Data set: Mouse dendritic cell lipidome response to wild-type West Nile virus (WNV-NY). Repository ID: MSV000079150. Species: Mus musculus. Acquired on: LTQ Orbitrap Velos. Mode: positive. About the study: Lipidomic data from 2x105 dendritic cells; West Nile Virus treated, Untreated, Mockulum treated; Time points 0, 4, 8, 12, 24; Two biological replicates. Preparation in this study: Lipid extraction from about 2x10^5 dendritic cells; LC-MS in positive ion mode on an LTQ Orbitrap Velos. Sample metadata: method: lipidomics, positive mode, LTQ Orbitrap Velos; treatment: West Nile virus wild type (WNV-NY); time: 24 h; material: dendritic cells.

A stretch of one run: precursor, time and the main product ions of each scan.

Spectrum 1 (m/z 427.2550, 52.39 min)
mz[164.9937] = 6, mz[179.0247] = 68, mz[193.0011] = 2, mz[194.9949] = 9, mz[247.0614] = 94, mz[261.0687] = 92, mz[263.0745] = 10, mz[265.1262] = 2, mz[277.1318] = 5, mz[279.0956] = 4, mz[327.7396] = 2, mz[329.1252] = 100, mz[329.7512] = 4, mz[343.2251] = 4, mz[345.1758] = 5, mz[347.1901] = 5, mz[409.4240] = 2, mz[411.3511] = 4

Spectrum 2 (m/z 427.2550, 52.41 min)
mz[164.9955] = 7, mz[179.0049] = 66, mz[180.9505] = 2, mz[192.9669] = 2, mz[195.0085] = 10, mz[247.0794] = 96, mz[261.0691] = 96, mz[261.8711] = 2, mz[263.0503] = 9, mz[265.1716] = 2, mz[277.0762] = 4, mz[279.0996] = 6, mz[329.1579] = 100, mz[343.1609] = 4, mz[345.1542] = 5, mz[347.1092] = 5, mz[409.4266] = 2, mz[411.1258] = 4

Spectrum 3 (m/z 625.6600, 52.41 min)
mz[117.0110] = 72, mz[118.0143] = 12, mz[272.2097] = 15, mz[273.2149] = 27, mz[274.2192] = 13, mz[312.3293] = 45, mz[313.3315] = 100, mz[314.3349] = 41, mz[337.1846] = 16, mz[418.1667] = 32, mz[419.1676] = 33, mz[435.1610] = 32, mz[436.1647] = 60, mz[437.1675] = 47, mz[456.1371] = 15, mz[512.2010] = 25, mz[513.2032] = 28, mz[569.3220] = 17

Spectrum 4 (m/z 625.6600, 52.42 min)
mz[272.3036] = 1, mz[312.3358] = 52, mz[313.3425] = 100, mz[314.3514] = 50, mz[315.3738] = 1, mz[337.1643] = 1, mz[339.3469] = 2, mz[417.2751] = 3, mz[418.1842] = 5, mz[419.2669] = 7, mz[511.3215] = 1, mz[512.2945] = 4, mz[513.2625] = 4, mz[553.5953] = 1, mz[568.3185] = 5, mz[569.3528] = 14, mz[607.5864] = 2, mz[608.6399] = 3

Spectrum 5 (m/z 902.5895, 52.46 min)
mz[424.7619] = 28, mz[486.4093] = 29, mz[533.6063] = 25, mz[578.6978] = 46, mz[598.5665] = 48, mz[601.8289] = 27, mz[603.5560] = 50, mz[604.7128] = 26, mz[620.6198] = 41, mz[621.3857] = 87, mz[628.9619] = 26, mz[760.5638] = 25, mz[788.5294] = 28, mz[857.7366] = 34, mz[866.7505] = 29, mz[869.9187] = 37, mz[884.6396] = 100, mz[885.8695] = 32

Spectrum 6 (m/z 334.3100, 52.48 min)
mz[95.0880] = 2, mz[126.1695] = 2, mz[172.7936] = 2, mz[186.8009] = 2, mz[233.7631] = 2, mz[257.9303] = 2, mz[334.3112] = 100

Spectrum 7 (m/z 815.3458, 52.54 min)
mz[116.9690] = 31, mz[184.0747] = 17, mz[185.0780] = 2, mz[195.0376] = 100, mz[219.1763] = 3

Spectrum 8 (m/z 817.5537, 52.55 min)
mz[161.0975] = 6, mz[163.1131] = 16, mz[179.1088] = 1, mz[184.0748] = 3, mz[195.0380] = 2, mz[217.1604] = 58, mz[219.1761] = 76, mz[235.1713] = 100

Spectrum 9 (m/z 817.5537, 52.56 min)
mz[194.9577] = 6, mz[217.1083] = 75, mz[219.1125] = 58, mz[235.1052] = 15, mz[379.3228] = 9, mz[558.2580] = 8, mz[576.3879] = 9, mz[613.6951] = 16, mz[614.3331] = 100, mz[616.3826] = 6, mz[632.3724] = 8, mz[668.9401] = 6, mz[670.3245] = 78, mz[688.3654] = 13, mz[726.4161] = 8, mz[744.4934] = 8, mz[782.5195] = 11, mz[799.5968] = 5

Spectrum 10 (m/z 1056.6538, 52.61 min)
mz[311.3210] = 32, mz[362.2656] = 22, mz[572.4944] = 23, mz[621.4313] = 25, mz[622.4297] = 32, mz[644.6064] = 27, mz[742.8612] = 17, mz[744.2950] = 51, mz[745.2123] = 39, mz[846.8148] = 27, mz[870.2917] = 32, mz[902.1188] = 16, mz[957.6440] = 23, mz[961.0016] = 17, mz[1000.6975] = 49, mz[1012.8252] = 23, mz[1038.6655] = 100, mz[1039.9523] = 42

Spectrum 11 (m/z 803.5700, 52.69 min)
mz[184.0758] = 10, mz[219.1757] = 100, mz[220.1794] = 65, mz[221.1824] = 17, mz[325.7834] = 5, mz[332.7546] = 5, mz[363.3954] = 7, mz[397.0314] = 5, mz[412.2266] = 5, mz[454.1020] = 5, mz[456.5053] = 5, mz[510.1642] = 6, mz[512.8350] = 5, mz[561.8643] = 5, mz[568.9484] = 6, mz[631.0912] = 5, mz[668.1081] = 5, mz[722.3700] = 5

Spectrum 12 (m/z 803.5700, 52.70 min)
mz[182.2029] = 2, mz[203.0550] = 5, mz[204.0948] = 5, mz[219.1226] = 100, mz[220.1104] = 75, mz[221.1523] = 17, mz[505.3003] = 2, mz[561.3994] = 3, mz[562.3855] = 4, mz[618.1042] = 2, mz[673.6641] = 2, mz[728.6949] = 2, mz[729.6370] = 5, mz[730.5405] = 17, mz[768.6068] = 2, mz[784.3252] = 3, mz[785.6615] = 16, mz[786.5314] = 47

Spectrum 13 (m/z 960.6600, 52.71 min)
mz[311.2844] = 5, mz[340.3503] = 90, mz[475.9320] = 4, mz[509.4611] = 5, mz[522.2321] = 7, mz[620.4747] = 7, mz[621.3786] = 81, mz[622.4630] = 100, mz[623.4210] = 58, mz[625.4387] = 5, mz[689.7745] = 9, mz[741.3776] = 6, mz[810.8722] = 13, mz[890.5503] = 6, mz[904.5591] = 6, mz[925.6301] = 4, mz[942.6993] = 31, mz[943.9551] = 8

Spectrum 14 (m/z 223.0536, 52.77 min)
mz[97.1047] = 2, mz[141.1254] = 18, mz[142.1088] = 3, mz[143.1399] = 17, mz[159.0676] = 39, mz[165.1724] = 4, mz[177.1081] = 5, mz[179.1013] = 7, mz[187.1397] = 1, mz[188.1785] = 2, mz[205.0388] = 100, mz[205.8085] = 5, mz[209.1025] = 2

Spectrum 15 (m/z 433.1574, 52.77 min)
mz[147.1139] = 1, mz[159.0574] = 2, mz[187.1526] = 1, mz[215.1043] = 7, mz[223.0235] = 7, mz[226.9604] = 1, mz[244.9852] = 10, mz[279.0974] = 20, mz[321.0268] = 24, mz[377.1020] = 100, mz[377.7617] = 4

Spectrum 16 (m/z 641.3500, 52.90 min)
mz[331.2097] = 5, mz[332.1583] = 14, mz[333.2337] = 5, mz[341.9926] = 5, mz[379.0949] = 4, mz[387.2488] = 16, mz[388.1812] = 32, mz[389.1592] = 30, mz[389.9721] = 4, mz[433.2794] = 47, mz[434.1859] = 100, mz[435.1960] = 97, mz[467.7026] = 5, mz[584.3640] = 17, mz[585.2923] = 81, mz[622.4503] = 4, mz[623.5046] = 20, mz[624.3715] = 57

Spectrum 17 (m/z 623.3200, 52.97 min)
mz[147.1179] = 3, mz[148.1214] = 1, mz[189.1650] = 1, mz[190.1684] = 1, mz[239.0478] = 1, mz[240.0495] = 1, mz[244.9992] = 2, mz[246.0040] = 1, mz[295.1115] = 1, mz[296.1146] = 1, mz[377.0940] = 2, mz[378.0978] = 2, mz[379.0992] = 1, mz[433.1577] = 11, mz[434.1605] = 21, mz[435.1628] = 10, mz[566.2540] = 1, mz[623.3219] = 100

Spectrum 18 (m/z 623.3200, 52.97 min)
mz[279.1700] = 3, mz[280.1523] = 4, mz[295.1183] = 3, mz[321.0734] = 3, mz[351.2725] = 4, mz[352.2141] = 4, mz[377.0989] = 7, mz[378.1087] = 8, mz[433.2068] = 46, mz[434.1972] = 63, mz[435.2030] = 17, mz[454.1676] = 6, mz[509.2515] = 3, mz[510.2703] = 14, mz[511.1997] = 11, mz[566.3108] = 17, mz[567.3002] = 22, mz[623.3293] = 100

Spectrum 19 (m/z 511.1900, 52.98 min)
mz[223.0536] = 18, mz[224.0569] = 15, mz[225.0590] = 7, mz[241.0650] = 2, mz[242.0679] = 2, mz[243.0708] = 1, mz[279.1165] = 5, mz[280.1201] = 7, mz[281.1225] = 4, mz[297.1273] = 2, mz[298.1309] = 2, mz[299.1339] = 2, mz[398.0659] = 2, mz[399.0691] = 3, mz[453.1264] = 3, mz[454.1292] = 21, mz[455.1322] = 25, mz[511.1951] = 100

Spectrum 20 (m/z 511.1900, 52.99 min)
mz[223.0504] = 10, mz[224.0370] = 8, mz[225.0526] = 1, mz[241.0697] = 1, mz[279.1174] = 5, mz[280.1158] = 7, mz[281.1181] = 1, mz[298.1315] = 2, mz[397.1016] = 2, mz[398.1056] = 5, mz[399.0586] = 1, mz[453.2060] = 19, mz[454.1692] = 100, mz[455.1057] = 25, mz[455.8038] = 1

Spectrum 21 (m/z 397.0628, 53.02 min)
mz[143.0697] = 1, mz[159.0785] = 4, mz[175.0109] = 1, mz[205.0303] = 3, mz[223.0200] = 100, mz[239.0254] = 4, mz[241.0344] = 12, mz[302.9863] = 2, mz[317.1054] = 1, mz[325.2570] = 2, mz[379.2730] = 2, mz[397.0656] = 18

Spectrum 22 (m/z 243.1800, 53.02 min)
mz[135.1475] = 28, mz[187.1465] = 62, mz[187.8123] = 25, mz[201.1084] = 15, mz[225.2039] = 100, mz[226.1584] = 45, mz[228.1944] = 27

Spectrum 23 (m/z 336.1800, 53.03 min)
mz[205.0421] = 5, mz[214.1361] = 6, mz[216.2083] = 7, mz[223.0269] = 26, mz[223.9806] = 16, mz[243.1898] = 7, mz[244.1402] = 52, mz[254.2267] = 5, mz[256.2453] = 4, mz[272.1723] = 34, mz[277.1191] = 8, mz[278.1814] = 18, mz[279.0856] = 73, mz[280.0879] = 100, mz[281.1356] = 4, mz[282.2070] = 7, mz[283.1895] = 7, mz[306.2513] = 6

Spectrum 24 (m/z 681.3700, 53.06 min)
mz[219.1617] = 1, mz[373.1966] = 2, mz[457.1592] = 1, mz[468.3065] = 1, mz[475.1317] = 3, mz[530.8411] = 2, mz[569.2875] = 1, mz[597.9344] = 2, mz[621.3558] = 16, mz[622.3148] = 100, mz[624.0941] = 4, mz[625.3227] = 9, mz[639.3168] = 3, mz[645.3118] = 2, mz[662.2453] = 2, mz[663.4849] = 4, mz[664.4051] = 1, mz[672.3331] = 2

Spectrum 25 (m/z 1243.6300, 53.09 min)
mz[272.1624] = 2, mz[565.4084] = 3, mz[566.5502] = 2, mz[621.4054] = 39, mz[622.4363] = 100, mz[623.4542] = 64, mz[625.1112] = 2

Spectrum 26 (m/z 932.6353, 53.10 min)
mz[382.2527] = 12, mz[544.5083] = 15, mz[605.7708] = 23, mz[621.3851] = 100, mz[622.3729] = 33, mz[635.4906] = 18, mz[655.5256] = 15, mz[669.3533] = 11, mz[726.7203] = 38, mz[803.4739] = 25, mz[806.4545] = 14, mz[836.4207] = 16, mz[837.5564] = 22, mz[876.4290] = 27, mz[904.5929] = 17, mz[914.0110] = 28, mz[914.6400] = 44, mz[915.8287] = 26

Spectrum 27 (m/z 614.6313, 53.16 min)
mz[268.1924] = 6, mz[330.1185] = 6, mz[341.8618] = 6, mz[356.1376] = 8, mz[357.1023] = 24, mz[358.1609] = 11, mz[370.2292] = 12, mz[443.4445] = 6, mz[468.3966] = 9, mz[482.5187] = 8, mz[551.5117] = 10, mz[556.4119] = 12, mz[557.4106] = 22, mz[558.4062] = 56, mz[578.1032] = 11, mz[579.3947] = 12, mz[596.5933] = 20, mz[597.4348] = 100

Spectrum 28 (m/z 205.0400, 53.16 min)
mz[141.0709] = 2, mz[142.0788] = 3, mz[158.0740] = 1, mz[169.0774] = 2, mz[187.0323] = 11, mz[205.0430] = 100

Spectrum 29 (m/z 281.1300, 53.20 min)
mz[111.1438] = 4, mz[165.0978] = 3, mz[167.1133] = 2, mz[183.1622] = 3, mz[199.1161] = 5, mz[205.0437] = 2, mz[206.1368] = 4, mz[207.0629] = 2, mz[217.1987] = 9, mz[223.0759] = 5, mz[224.1234] = 28, mz[225.0517] = 100, mz[227.1875] = 2, mz[239.2694] = 5, mz[245.2434] = 9, mz[246.2752] = 43, mz[263.2167] = 26, mz[264.2620] = 93

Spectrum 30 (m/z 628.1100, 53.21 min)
mz[95.0862] = 100, mz[119.0865] = 50, mz[120.9059] = 35, mz[150.9207] = 34, mz[217.1693] = 40, mz[278.2419] = 42, mz[297.0861] = 43, mz[333.9946] = 43, mz[341.3085] = 60, mz[433.8160] = 44, mz[619.2799] = 38

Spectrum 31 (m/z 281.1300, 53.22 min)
mz[105.1125] = 3, mz[165.1434] = 3, mz[185.1554] = 3, mz[190.1279] = 3, mz[197.1966] = 4, mz[206.0309] = 3, mz[209.2657] = 2, mz[211.2596] = 3, mz[215.2203] = 4, mz[217.2128] = 5, mz[223.1010] = 4, mz[224.1317] = 25, mz[225.0560] = 100, mz[239.1488] = 6, mz[245.1916] = 11, mz[246.2169] = 28, mz[263.2758] = 37, mz[264.2127] = 71

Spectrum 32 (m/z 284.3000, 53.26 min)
mz[88.0834] = 7, mz[128.0898] = 4, mz[144.1848] = 4, mz[152.1913] = 4, mz[155.8493] = 3, mz[158.1635] = 4, mz[164.1564] = 4, mz[178.1629] = 6, mz[186.1609] = 4, mz[213.2083] = 3, mz[214.2277] = 6, mz[227.1521] = 7, mz[228.2368] = 15, mz[248.2217] = 33, mz[249.2518] = 52, mz[266.2276] = 67, mz[267.2173] = 100, mz[267.9737] = 4

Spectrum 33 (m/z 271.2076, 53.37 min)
mz[121.1229] = 6, mz[123.1407] = 2, mz[131.1148] = 2, mz[145.0939] = 2, mz[157.1339] = 1, mz[159.0250] = 41, mz[173.2055] = 1, mz[197.1945] = 2, mz[213.2621] = 5, mz[215.1245] = 100, mz[241.2998] = 3, mz[243.2801] = 2, mz[253.1967] = 3

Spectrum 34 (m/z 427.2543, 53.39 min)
mz[180.9817] = 8, mz[194.9977] = 20, mz[196.9768] = 11, mz[197.0132] = 30, mz[198.9925] = 15, mz[210.9926] = 32, mz[213.0083] = 33, mz[214.9876] = 26, mz[229.0033] = 69, mz[247.0658] = 8, mz[263.0608] = 18, mz[265.0764] = 52, mz[279.0560] = 15, mz[279.0923] = 19, mz[281.0714] = 39, mz[295.0875] = 10, mz[297.0666] = 19, mz[427.2550] = 100

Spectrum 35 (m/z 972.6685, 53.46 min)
mz[352.2080] = 16, mz[608.1666] = 11, mz[621.3936] = 100, mz[622.5636] = 18, mz[623.4855] = 10, mz[634.2008] = 18, mz[640.4646] = 11, mz[661.8176] = 11, mz[737.7170] = 15, mz[777.0111] = 19, mz[782.6265] = 19, mz[839.3789] = 12, mz[856.8745] = 13, mz[896.1906] = 20, mz[916.7316] = 20, mz[919.7489] = 11, mz[937.7556] = 12, mz[955.8759] = 12

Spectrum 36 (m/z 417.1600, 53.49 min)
mz[117.0110] = 31, mz[147.0218] = 8, mz[147.1180] = 4, mz[159.0217] = 1, mz[165.0325] = 9, mz[189.1654] = 1, mz[210.9936] = 3, mz[215.0849] = 2, mz[215.1449] = 1, mz[223.0538] = 1, mz[229.0044] = 7, mz[271.2077] = 1, mz[279.1169] = 1, mz[305.0361] = 5, mz[331.0885] = 3, mz[361.0995] = 18, mz[387.1520] = 4, mz[417.1623] = 100

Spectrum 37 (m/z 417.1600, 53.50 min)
mz[147.0130] = 4, mz[165.0125] = 5, mz[210.9732] = 3, mz[215.0984] = 2, mz[223.0804] = 2, mz[228.9958] = 2, mz[271.2508] = 3, mz[279.1084] = 4, mz[305.0366] = 11, mz[331.1284] = 2, mz[335.2210] = 9, mz[360.2987] = 1, mz[361.1317] = 100, mz[361.9768] = 2, mz[387.1593] = 10, mz[399.4649] = 2

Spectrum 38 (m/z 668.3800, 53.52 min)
mz[271.2071] = 2, mz[272.2116] = 2, mz[273.2146] = 1, mz[279.1166] = 2, mz[280.1210] = 2, mz[281.1224] = 1, mz[335.1799] = 3, mz[336.1834] = 5, mz[337.1859] = 3, mz[454.1287] = 1, mz[455.1316] = 1, mz[509.1878] = 2, mz[510.1932] = 10, mz[511.1952] = 16, mz[566.2563] = 6, mz[567.2590] = 16, mz[622.3188] = 12, mz[623.3225] = 100

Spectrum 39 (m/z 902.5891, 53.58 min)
mz[283.2655] = 2, mz[303.1283] = 2, mz[427.3312] = 3, mz[454.0036] = 1, mz[493.7742] = 1, mz[603.7358] = 1, mz[615.4183] = 2, mz[621.2928] = 17, mz[719.2743] = 4, mz[751.4587] = 1, mz[770.7743] = 4, mz[846.7327] = 2, mz[857.5687] = 100, mz[858.6987] = 4, mz[874.7728] = 3, mz[884.8796] = 11, mz[885.7469] = 7, mz[893.4736] = 4

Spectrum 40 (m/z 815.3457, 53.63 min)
mz[116.9689] = 30, mz[134.9800] = 2, mz[152.9906] = 1, mz[184.0746] = 33, mz[185.0776] = 3, mz[195.0375] = 100, mz[219.1761] = 3

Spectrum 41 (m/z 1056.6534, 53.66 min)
mz[283.2734] = 12, mz[340.3351] = 12, mz[379.3559] = 26, mz[436.2769] = 29, mz[437.9137] = 18, mz[564.6340] = 13, mz[613.7110] = 12, mz[620.0022] = 12, mz[621.4796] = 100, mz[622.5280] = 10, mz[623.6754] = 10, mz[840.9327] = 19, mz[881.3480] = 15, mz[996.0707] = 16, mz[999.2256] = 10, mz[1013.8363] = 18, mz[1019.1155] = 10, mz[1038.9423] = 24

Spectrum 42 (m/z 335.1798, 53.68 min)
mz[97.1066] = 2, mz[163.1724] = 2, mz[193.0913] = 3, mz[205.1859] = 4, mz[213.1564] = 8, mz[215.2176] = 7, mz[223.0380] = 23, mz[243.1825] = 47, mz[249.1595] = 3, mz[253.2014] = 3, mz[271.2101] = 39, mz[277.1262] = 9, mz[279.1076] = 100, mz[279.9183] = 2, mz[281.1169] = 6, mz[283.1981] = 2, mz[305.1867] = 2, mz[317.3112] = 26

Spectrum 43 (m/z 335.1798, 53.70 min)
mz[109.0896] = 2, mz[149.1299] = 2, mz[193.0594] = 3, mz[205.0219] = 6, mz[213.0823] = 9, mz[215.1451] = 7, mz[222.9944] = 20, mz[243.1394] = 38, mz[249.1602] = 3, mz[253.2097] = 2, mz[255.2211] = 3, mz[269.2341] = 2, mz[271.1609] = 36, mz[277.1824] = 9, mz[279.0890] = 100, mz[281.1604] = 9, mz[305.0521] = 4, mz[317.2710] = 30

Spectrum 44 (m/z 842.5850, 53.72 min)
mz[219.2003] = 19, mz[311.3657] = 27, mz[406.3195] = 18, mz[418.7474] = 15, mz[584.5377] = 15, mz[623.7520] = 15, mz[624.4438] = 100, mz[625.4259] = 41, mz[655.5438] = 18, mz[657.7836] = 32, mz[742.7428] = 14, mz[755.8154] = 14, mz[783.5513] = 25, mz[786.7544] = 14, mz[787.5327] = 58, mz[807.7855] = 44, mz[824.7080] = 86, mz[825.6720] = 57

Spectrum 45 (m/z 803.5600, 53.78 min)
mz[166.1349] = 6, mz[184.0758] = 8, mz[215.8052] = 5, mz[219.1757] = 100, mz[220.1792] = 85, mz[221.1811] = 15, mz[310.3127] = 6, mz[376.9604] = 6, mz[434.4966] = 5, mz[453.1058] = 9, mz[473.8745] = 5, mz[526.8065] = 5, mz[548.7062] = 5, mz[687.7336] = 5, mz[724.0773] = 5, mz[752.5739] = 5, mz[788.3034] = 5, mz[801.7388] = 6

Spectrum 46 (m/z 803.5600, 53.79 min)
mz[203.1059] = 5, mz[204.0952] = 5, mz[205.1445] = 2, mz[219.1536] = 100, mz[220.1386] = 89, mz[221.1323] = 16, mz[505.2469] = 2, mz[560.5900] = 2, mz[561.4327] = 3, mz[562.3558] = 4, mz[618.2748] = 3, mz[674.5952] = 2, mz[729.5587] = 7, mz[730.4904] = 15, mz[747.4587] = 4, mz[784.1458] = 2, mz[785.2574] = 7, mz[786.4301] = 55

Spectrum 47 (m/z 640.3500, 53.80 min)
mz[331.2152] = 1, mz[387.3627] = 1, mz[388.2769] = 3, mz[433.2646] = 7, mz[434.1562] = 12, mz[567.5241] = 1, mz[583.3707] = 4, mz[584.2977] = 11, mz[605.6296] = 1, mz[623.3157] = 100, mz[624.1301] = 5

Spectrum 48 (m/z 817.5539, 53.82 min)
mz[195.0753] = 1, mz[219.1251] = 10, mz[538.3508] = 1, mz[576.2579] = 83, mz[577.2599] = 1, mz[630.2917] = 1, mz[632.2715] = 100, mz[633.2503] = 1, mz[660.5061] = 1, mz[688.2925] = 23, mz[689.1559] = 1, mz[744.3585] = 2, mz[800.6683] = 1

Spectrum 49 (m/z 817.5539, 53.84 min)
mz[219.1225] = 9, mz[538.3577] = 1, mz[576.2812] = 86, mz[630.5137] = 1, mz[632.2903] = 100, mz[632.9620] = 3, mz[660.5128] = 1, mz[688.2864] = 27, mz[744.4635] = 2

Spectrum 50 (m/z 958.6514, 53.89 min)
mz[338.4060] = 13, mz[405.0672] = 8, mz[451.4749] = 7, mz[601.5255] = 10, mz[621.4358] = 100, mz[622.2988] = 25, mz[661.7655] = 14, mz[668.3827] = 7, mz[714.6702] = 7, mz[745.6810] = 13, mz[885.9579] = 8, mz[895.0392] = 13, mz[900.5562] = 7, mz[913.6111] = 9, mz[923.5293] = 21, mz[928.2871] = 13, mz[940.7921] = 8, mz[941.8534] = 34

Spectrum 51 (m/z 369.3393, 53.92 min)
mz[81.0812] = 18, mz[83.0964] = 13, mz[95.1057] = 28, mz[97.0996] = 25, mz[109.0719] = 22, mz[111.1051] = 20, mz[123.0877] = 19, mz[125.0793] = 11, mz[137.0519] = 11, mz[139.1114] = 4, mz[151.0764] = 10, mz[165.1603] = 4, mz[215.2132] = 4, mz[229.2668] = 4, mz[277.2602] = 13, mz[295.2477] = 28, mz[313.2890] = 100, mz[351.3613] = 28

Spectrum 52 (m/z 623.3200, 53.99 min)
mz[147.1178] = 7, mz[148.1212] = 3, mz[189.1653] = 2, mz[190.1688] = 2, mz[239.0488] = 2, mz[244.9991] = 5, mz[246.0037] = 1, mz[295.1120] = 2, mz[296.1146] = 2, mz[321.0304] = 2, mz[322.0347] = 1, mz[377.0943] = 3, mz[378.0971] = 4, mz[379.1006] = 1, mz[433.1575] = 20, mz[434.1604] = 36, mz[435.1630] = 14, mz[623.3220] = 100

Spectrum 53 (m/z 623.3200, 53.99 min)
mz[245.0298] = 5, mz[272.2301] = 6, mz[280.1755] = 6, mz[336.2038] = 6, mz[352.2715] = 6, mz[361.0808] = 5, mz[377.1483] = 10, mz[378.1476] = 11, mz[417.1986] = 28, mz[433.2256] = 65, mz[434.2211] = 100, mz[435.2308] = 27, mz[454.1637] = 9, mz[509.3451] = 7, mz[510.2642] = 26, mz[511.2708] = 20, mz[566.3494] = 33, mz[567.3500] = 55

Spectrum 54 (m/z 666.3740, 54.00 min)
mz[213.1655] = 1, mz[215.1447] = 3, mz[223.0535] = 3, mz[241.1975] = 1, mz[271.2076] = 6, mz[279.1164] = 9, mz[335.1794] = 11, mz[433.1574] = 5, mz[453.1257] = 7, mz[509.1888] = 38, mz[565.2515] = 15, mz[621.3146] = 100

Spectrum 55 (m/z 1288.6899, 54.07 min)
mz[361.2018] = 3, mz[383.1352] = 3, mz[627.2650] = 5, mz[652.2106] = 9, mz[667.1544] = 26, mz[668.3389] = 19, mz[683.3326] = 50, mz[684.3748] = 100, mz[685.2499] = 4, mz[726.6263] = 6, mz[935.5912] = 6, mz[976.8857] = 3, mz[1016.0961] = 4, mz[1101.6351] = 2, mz[1164.6500] = 4, mz[1179.5367] = 5, mz[1197.7540] = 4, mz[1203.7413] = 6

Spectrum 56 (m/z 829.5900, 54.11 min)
mz[203.2019] = 5, mz[209.0922] = 3, mz[219.1643] = 100, mz[403.3504] = 2, mz[610.5981] = 4, mz[611.5100] = 8, mz[623.4324] = 3, mz[643.8090] = 3, mz[672.3781] = 5, mz[730.6230] = 3, mz[756.2130] = 3, mz[770.6495] = 5, mz[784.5369] = 6, mz[794.5624] = 8, mz[801.6813] = 3, mz[811.7156] = 15, mz[812.7686] = 4, mz[820.9583] = 4

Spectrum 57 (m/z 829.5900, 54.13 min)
mz[203.1371] = 8, mz[219.1032] = 100, mz[233.0229] = 3, mz[489.1358] = 3, mz[570.2964] = 3, mz[610.4774] = 10, mz[611.4783] = 8, mz[623.3622] = 5, mz[728.5312] = 4, mz[755.4873] = 3, mz[769.5698] = 4, mz[772.5251] = 5, mz[773.5057] = 6, mz[784.4550] = 6, mz[794.5898] = 8, mz[810.7438] = 3, mz[811.7552] = 8, mz[812.7401] = 12

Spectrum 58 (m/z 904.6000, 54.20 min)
mz[579.7338] = 47, mz[622.5739] = 42, mz[651.5948] = 63, mz[664.6082] = 44, mz[693.0607] = 51, mz[711.2327] = 56, mz[730.6041] = 49, mz[771.6189] = 67, mz[808.5693] = 54, mz[824.3988] = 100, mz[830.5740] = 40, mz[844.6477] = 73, mz[846.2266] = 37, mz[848.6431] = 62, mz[868.7852] = 69, mz[869.6705] = 47, mz[887.0535] = 67, mz[887.9712] = 69

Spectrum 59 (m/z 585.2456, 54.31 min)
mz[211.1451] = 25, mz[283.2410] = 1, mz[340.0073] = 15, mz[566.3550] = 3, mz[567.5828] = 18, mz[568.2817] = 100, mz[569.3318] = 1

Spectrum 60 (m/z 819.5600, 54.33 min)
mz[107.0494] = 7, mz[157.9972] = 6, mz[163.1133] = 9, mz[179.1080] = 18, mz[184.0748] = 100, mz[185.0788] = 10, mz[219.1760] = 75, mz[220.1799] = 33, mz[221.1826] = 8, mz[263.2448] = 5, mz[288.3584] = 6, mz[311.3028] = 7, mz[345.6767] = 6, mz[455.2506] = 6, mz[522.1903] = 14, mz[607.0850] = 5, mz[690.8456] = 5, mz[806.9273] = 5
